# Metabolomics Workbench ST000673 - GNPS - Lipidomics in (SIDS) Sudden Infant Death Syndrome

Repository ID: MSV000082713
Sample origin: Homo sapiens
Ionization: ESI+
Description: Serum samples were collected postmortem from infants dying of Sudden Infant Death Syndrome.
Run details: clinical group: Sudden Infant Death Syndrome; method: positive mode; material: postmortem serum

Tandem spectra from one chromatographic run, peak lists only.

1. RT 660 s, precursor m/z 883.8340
496.447 2,
497.447 3,
498.451 1,
524.476 2,
525.481 2,
526.484 1,
552.509 3,
553.507 4,
554.512 2,
579.534 2,
580.537 7,
581.542 13,
582.544 10,
607.568 3,
608.568 7,
609.571 16,
610.578 12,
637.609 2,
665.635 3,
666.638 4,
782.567 3,
883.838 100

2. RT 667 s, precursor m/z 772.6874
147.117 3,
161.132 3,
175.149 1,
184.074 4,
189.163 1,
201.166 1,
215.186 1,
233.229 1,
243.209 3,
257.231 1,
273.256 1,
327.309 1,
369.351 100,
755.668 2,
772.696 57

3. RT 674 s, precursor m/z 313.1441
65.040 4,
74.097 2,
81.071 3,
88.113 3,
91.055 69,
110.061 2,
121.037 3,
142.089 2,
149.023 100,
165.127 2,
170.075 2,
170.113 4,
205.084 32,
212.145 3,
239.066 10,
239.144 4,
271.127 4,
271.174 3,
295.189 4,
296.194 6,
296.217 6,
313.145 51

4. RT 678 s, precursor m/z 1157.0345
575.506 6,
577.520 9,
579.536 1,
599.504 2,
601.520 12,
603.533 14,
855.748 4,
857.757 19,
859.785 2,
883.774 14,
953.851 1,
961.641 1,
991.882 1,
992.861 2,
992.892 1,
1007.777 1,
1061.768 1,
1079.761 1,
1139.848 1,
1139.981 1,
1140.022 3,
1157.034 100

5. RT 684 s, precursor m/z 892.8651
369.352 2,
549.485 2,
563.538 6,
565.549 1,
575.392 1,
577.520 16,
591.572 9,
593.586 78,
605.549 3,
607.565 2,
619.603 100,
621.615 2,
647.633 10,
675.665 4,
810.588 1,
827.664 7,
834.592 1,
857.718 6,
875.703 1,
875.839 15,
890.011 1,
892.862 96

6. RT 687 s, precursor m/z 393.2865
57.074 3,
71.087 4,
88.114 4,
113.135 2,
114.136 2,
149.023 74,
150.027 73,
151.028 47,
167.035 10,
168.036 9,
169.038 10,
262.151 2,
263.154 3,
280.162 6,
281.165 8,
297.915 4,
310.178 2,
315.013 4,
315.923 3,
332.953 4,
333.019 3,
393.292 100

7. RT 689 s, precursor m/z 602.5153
88.113 59,
417.246 3,
567.246 2,
585.434 4,
602.517 100

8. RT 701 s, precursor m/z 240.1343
84.082 5,
85.041 28,
88.113 3,
98.977 3,
127.087 55,
139.087 2,
149.024 10,
153.102 3,
156.077 2,
157.975 4,
158.012 4,
164.080 3,
177.056 4,
180.978 12,
195.120 5,
198.087 7,
198.122 9,
198.159 5,
222.152 5,
223.114 12,
223.157 6,
240.135 100

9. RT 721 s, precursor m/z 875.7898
184.072 1,
575.503 8,
576.507 15,
577.519 8,
578.523 14,
601.519 7,
602.522 17,
604.531 1,
760.582 1,
788.614 5,
858.756 3,
858.899 1,
875.788 100

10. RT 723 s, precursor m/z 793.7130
130.159 2,
184.074 8,
494.428 2,
495.442 11,
496.443 13,
519.434 7,
519.453 1,
520.445 14,
575.491 1,
575.505 2,
576.506 13,
604.531 1,
608.559 2,
652.524 4,
652.549 4,
706.551 4,
758.636 2,
793.707 100

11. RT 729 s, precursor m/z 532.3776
55.021 3,
89.006 3,
115.022 4,
143.016 28,
161.027 3,
329.215 36,
347.223 3,
403.232 1,
515.358 4,
515.413 100,
532.378 30

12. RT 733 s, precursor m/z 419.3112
57.074 5,
71.088 11,
85.103 8,
88.114 10,
89.116 3,
102.127 1,
121.026 1,
127.149 9,
149.023 63,
167.034 4,
275.165 14,
293.174 9,
314.955 2,
318.183 4,
336.197 3,
358.965 3,
383.338 1,
384.292 3,
384.325 6,
401.344 2,
402.341 12,
419.315 100

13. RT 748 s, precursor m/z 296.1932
59.052 3,
84.082 3,
87.045 3,
88.077 6,
88.113 11,
102.127 5,
149.023 100,
166.008 18,
184.018 16,
195.064 4,
195.112 3,
205.087 15,
209.165 11,
212.103 3,
213.122 3,
236.140 3,
240.081 11,
254.150 9,
254.181 4,
261.132 4,
279.163 41,
279.231 7

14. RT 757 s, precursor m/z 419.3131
57.073 5,
59.061 1,
71.087 9,
85.103 7,
88.113 8,
89.118 3,
104.992 1,
127.147 7,
128.958 1,
149.024 52,
167.035 3,
275.166 8,
293.175 7,
318.187 1,
336.182 3,
337.185 2,
340.943 1,
358.953 3,
384.325 7,
401.231 1,
402.342 9,
419.317 100

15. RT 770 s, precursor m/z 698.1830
498.148 2,
521.142 11,
579.143 1,
594.168 19,
638.158 100,
656.173 8,
698.180 53

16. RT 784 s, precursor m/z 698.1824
498.152 2,
521.140 12,
550.173 1,
594.167 18,
638.158 100,
656.167 8,
698.180 61

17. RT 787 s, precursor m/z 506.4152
74.098 2,
88.114 20,
102.129 2,
116.144 100,
471.228 1

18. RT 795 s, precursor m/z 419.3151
57.073 5,
71.088 11,
85.103 6,
88.114 9,
89.117 3,
127.148 10,
149.024 60,
167.033 4,
275.164 16,
293.176 12,
315.189 2,
336.196 3,
359.051 1,
359.155 1,
384.278 2,
384.328 3,
384.347 2,
401.356 1,
402.233 2,
402.263 2,
402.348 7,
419.316 100

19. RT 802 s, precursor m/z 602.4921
88.078 2,
88.113 100,
89.060 1,
133.086 5,
177.107 1,
415.253 1,
416.255 11,
417.263 10,
525.210 3,
537.263 2,
585.444 3

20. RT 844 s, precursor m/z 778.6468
116.144 11,
193.016 3,
209.012 2,
221.048 18,
237.041 4,
431.290 1,
461.292 6,
473.330 29,
489.324 3,
491.337 4,
595.462 1,
617.180 2,
701.586 1,
713.573 2,
725.610 10,
731.589 3,
743.621 100,
760.664 1,
761.630 12,
778.656 81

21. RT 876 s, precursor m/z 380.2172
60.084 3,
88.114 28,
89.061 6,
102.129 100,
133.086 10,
195.123 62,
201.046 3,
251.049 10,
256.969 4,
259.933 3,
279.093 50,
279.140 3,
293.193 3,
297.191 4,
338.965 7,
345.244 5,
345.284 3,
363.200 3,
363.218 4,
363.251 5,
363.310 52,
380.221 79

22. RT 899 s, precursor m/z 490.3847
55.057 1,
83.087 4,
88.114 7,
100.113 57,
102.125 1,
149.025 2,
391.289 3,
403.231 1,
455.334 4,
473.292 3,
473.334 1,
473.348 1,
490.387 100

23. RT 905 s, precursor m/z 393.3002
57.073 4,
71.087 6,
88.114 4,
113.133 4,
114.136 3,
121.028 2,
149.023 100,
150.026 97,
151.028 59,
167.034 10,
168.036 13,
169.039 10,
262.151 3,
272.951 2,
280.162 8,
281.168 12,
287.893 2,
297.913 2,
315.924 4,
332.954 3,
333.020 4,
376.257 2

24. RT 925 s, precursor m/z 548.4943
88.114 3,
102.130 3,
107.050 17,
149.059 40,
163.112 6,
167.069 21,
205.121 3,
219.173 3,
306.141 1,
419.352 89,
475.414 100,
513.411 2,
531.398 3,
531.478 18

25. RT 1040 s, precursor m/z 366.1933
88.113 55,
102.127 1,
181.060 1,
201.047 10,
223.108 3,
279.094 100,
282.183 2,
296.912 1,
324.193 1,
331.255 4,
331.953 2,
349.276 2

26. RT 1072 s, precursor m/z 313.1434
91.055 73,
121.031 1,
149.023 100,
164.918 3,
170.108 3,
205.086 34,
239.055 2,
296.125 3,
296.221 8,
313.144 52

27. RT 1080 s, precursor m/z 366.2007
84.081 2,
88.114 23,
139.014 3,
149.027 2,
181.065 4,
201.045 9,
223.067 2,
223.106 7,
254.901 2,
265.140 3,
279.093 100,
282.181 7,
296.917 8,
314.927 3,
324.197 4,
331.949 4,
331.964 2,
348.256 2,
348.981 2,
349.174 2,
349.274 2,
366.200 51
